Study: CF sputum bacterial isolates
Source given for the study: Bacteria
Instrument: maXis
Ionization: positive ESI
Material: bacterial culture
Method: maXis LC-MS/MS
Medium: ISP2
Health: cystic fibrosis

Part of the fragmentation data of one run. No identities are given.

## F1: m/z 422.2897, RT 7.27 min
# Major [15-100%]
91.9740 109.0976 125.0562 153.0458 156.1405 208.0075 214.9279 232.1300 237.2689 241.1894 250.1421 263.2519 271.2431 309.1280 321.1359 321.2025 326.8838 331.2162 338.1962 339.2218 339.2725 344.2089 350.1209 353.2587 353.2668 353.2780 357.2303 361.2115 365.1888 374.3637 376.3102 404.6558 405.2243 417.3569 419.3142 420.3375

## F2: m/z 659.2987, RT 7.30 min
# Major [15-100%]
217.1737 238.0417 251.1687 267.1169 267.1754 300.6858 312.3192 323.1869 324.1831 335.2166 349.1593 353.2660 356.0799 369.1655 376.3138 377.2213 377.2677 378.2422 379.2527 384.7278 388.2597 390.2145 397.2336 456.8926 460.2243 478.3208 481.6990 493.8484 517.3468 517.3965 539.9803 545.1846 563.5280 599.4533 600.2591 656.4390

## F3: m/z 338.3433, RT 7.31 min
# Minor [0-15%]
87.0703 100.0733 100.9070 109.0581 111.0745 125.0116 136.1010 137.0613 147.9397 149.9039 150.0832 151.0877 154.1158 155.9192 156.1354 167.1862 168.0181 175.1088 194.0790 195.0777 213.0505 221.0613 223.1160 223.9519 224.1578 226.1397 227.1071 236.2462 274.8890 304.3018 305.2295 321.0964 336.2847
# Major [15-100%]
224.1237 225.1270 336.2468

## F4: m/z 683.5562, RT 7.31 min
# Minor [0-15%]
140.0614 145.1146 195.9795 219.1692 230.1123 235.7572 264.2695 282.1338 286.1718 298.0592 323.0495 331.0297 335.2114 340.2256 350.2398 351.2245 352.9071 354.9283 355.2694 356.2789 374.2306 374.2864 387.2059 389.2404 408.7762 414.7350 430.2870 436.2005 478.3295 491.1551 519.3942 608.4154 664.3843 680.3769
# Major [15-100%]
353.2625 354.2648

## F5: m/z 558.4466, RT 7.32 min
# Major [15-100%]
133.0795 137.0124 198.1525 207.0901 233.0796 239.1480 245.9243 251.0867 256.2570 257.2613 258.2591 265.1597 302.0881 313.1960 319.2416 325.2166 335.1911 358.1930 361.1852 385.1728 386.2043 409.2872 428.2300 464.3390 478.3266 479.3276 480.3242 490.3177 492.3639 518.2794 520.2742 539.1161 555.3494 556.3563 556.3636 556.4330

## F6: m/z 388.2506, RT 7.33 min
# Major [15-100%]
95.0815 110.0953 113.0572 121.0918 122.0945 123.1079 124.9960 134.0890 140.0308 147.1059 148.1043 161.0512 163.0064 164.0139 166.1254 167.1038 176.1023 181.0212 184.0696 186.1376 194.9670 196.0603 232.9642 247.7216 251.0741 257.2274 276.1141 313.2040 314.2031 331.2132 332.2180 337.2011 339.2172 342.2323 358.1892 361.2759

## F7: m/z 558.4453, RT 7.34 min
# Major [15-100%]
108.0795 156.9768 161.0108 187.0508 187.0699 206.8296 223.0922 227.9955 233.0674 251.0846 256.2593 257.2629 266.1844 274.0155 284.2934 288.9146 289.1886 311.2617 331.2100 346.1634 346.3373 349.2203 391.7645 414.2772 433.7896 441.8198 447.2583 447.3572 449.2234 449.3710 454.7305 478.3208 478.4383 516.0849 529.3592 551.3665

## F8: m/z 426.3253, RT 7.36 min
# Major [15-100%]
162.9404 173.0612 177.1022 209.0071 212.1251 220.9316 221.9377 222.0089 222.1097 240.0349 255.0557 258.0385 265.2666 279.0976 289.1548 313.2022 331.1817 331.2079 339.2174 340.1265 343.1908 345.0057 347.2266 355.1981 359.2405 371.1367 386.2355 390.8947 417.3087 417.8098 418.3041 423.2832 424.2647

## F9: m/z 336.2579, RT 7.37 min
# Minor [0-15%]
51.9474 77.0114 97.0923 99.0727 99.1163 109.0913 135.9409 136.1057 137.0870 147.0795 149.0089 149.0526 150.0833 151.0169 151.0364 152.0983 154.0738 165.0859 166.0869 171.7915 178.1165 190.8661 194.0776 195.0825 209.1027 221.1560 224.2260 225.0609 225.1631 226.1038 226.1278 271.1545 309.2152 312.3228
# Major [15-100%]
224.1235 225.1256

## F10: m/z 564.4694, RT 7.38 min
# Major [15-100%]
149.8626 163.1411 165.1523 184.0669 193.1184 205.7552 221.1146 245.2294 257.2657 258.0162 258.2048 266.0677 270.2746 284.2935 299.0769 301.2001 313.2728 315.2232 321.2070 331.2132 334.2557 339.2173 359.2746 392.1710 417.3363 426.8150 453.4842 457.3011 478.3277 482.3718 483.3249 490.3971 506.3608 549.1033 562.4282 564.4622

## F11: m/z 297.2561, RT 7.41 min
# Minor [0-15%]
96.0735 127.1293 227.0921
# Major [15-100%]
87.0610 103.0448 109.0601 122.0615 122.0901 123.0020 146.1519 150.0856 150.1281 151.0853 175.0562 184.8532 193.0603 206.0977 219.1691 255.1338

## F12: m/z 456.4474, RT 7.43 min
# Minor [0-15%]
51.0450 119.0751 137.0544 201.2030 204.1232 218.2115 219.2105 225.1177 227.1977 228.2270 253.9006 255.9559 283.1910 293.1678 294.1702 303.2132 313.2694 331.2087 339.2174 340.3213 367.1920 393.6849 404.3156 413.2455 415.1729 418.3206 422.2771 429.1695 448.1659 454.4254
# Major [15-100%]
60.0576 200.1958 256.2555 283.2590 313.2043 341.2263
